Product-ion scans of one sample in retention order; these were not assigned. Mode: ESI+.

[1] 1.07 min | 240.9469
strong (>30%): 162.972 180.983
medium (5-30%): 116.964 152.997 155.059 158.940 178.098 189.130 210.127 219.133 223.113 223.951 239.090 239.160

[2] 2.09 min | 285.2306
strong (>30%): 257.247
medium (5-30%): 111.117 118.094 139.108 145.105 161.985 191.188 226.930 240.985 247.240 258.252 261.038 275.252 283.105

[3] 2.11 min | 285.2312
strong (>30%): 257.246
medium (5-30%): 157.122 169.123 175.111 177.987 180.069 190.965 203.187 206.053 215.198 228.886 237.218 241.119 258.251

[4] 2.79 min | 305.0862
strong (>30%): 146.012 181.050 195.045 219.064 223.094 225.122 229.148 241.240 265.243 277.240 293.142 300.273 300.777 303.128

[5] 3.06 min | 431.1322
strong (>30%): 108.082 119.089 129.054 165.087 206.125 299.124 317.074 329.166 342.044 353.221 385.164 387.171 415.209 429.080

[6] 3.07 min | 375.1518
strong (>30%): 121.101 123.116 145.100 187.148 205.159 267.070 285.083 291.160
medium (5-30%): 105.067 119.084 133.101 147.117 163.148 172.995

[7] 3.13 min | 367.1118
strong (>30%): 235.092
medium (5-30%): 190.968 219.098 233.118 236.096 243.101 277.104 287.120 287.161 293.132 303.154 305.176 319.150 365.188

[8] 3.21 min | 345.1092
strong (>30%): 131.080 135.013 159.106 175.074 196.055 215.157 240.231 279.198 287.056 296.168 297.179 320.114 327.148 343.038

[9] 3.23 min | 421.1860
strong (>30%): 143.069 249.146 265.964 418.197 418.226 419.236
medium (5-30%): 163.081 177.059 294.131 345.180 361.164 380.109 382.771 419.093

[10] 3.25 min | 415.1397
strong (>30%): 163.110 219.101 373.080 413.196
medium (5-30%): 109.063 134.959 137.136 151.115 212.035 233.112 296.337 347.250 371.092 413.250

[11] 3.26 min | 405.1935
strong (>30%): 145.057 145.120 161.096 207.098 232.085 235.140 287.158 321.126 324.204 328.113 332.203 335.179 373.201 403.241

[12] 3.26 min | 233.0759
strong (>30%): 105.085 124.990 131.087 135.116 144.091 144.938 145.103 147.117 157.082 157.122 191.081 202.168 203.142 233.077

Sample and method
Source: Cyanobacteria
Instrument: maXis
Preparation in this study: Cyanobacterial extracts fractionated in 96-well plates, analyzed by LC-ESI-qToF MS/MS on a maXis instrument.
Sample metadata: method: LC-ESI-qToF MS/MS, maXis
Data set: Cyanobacteria
Repository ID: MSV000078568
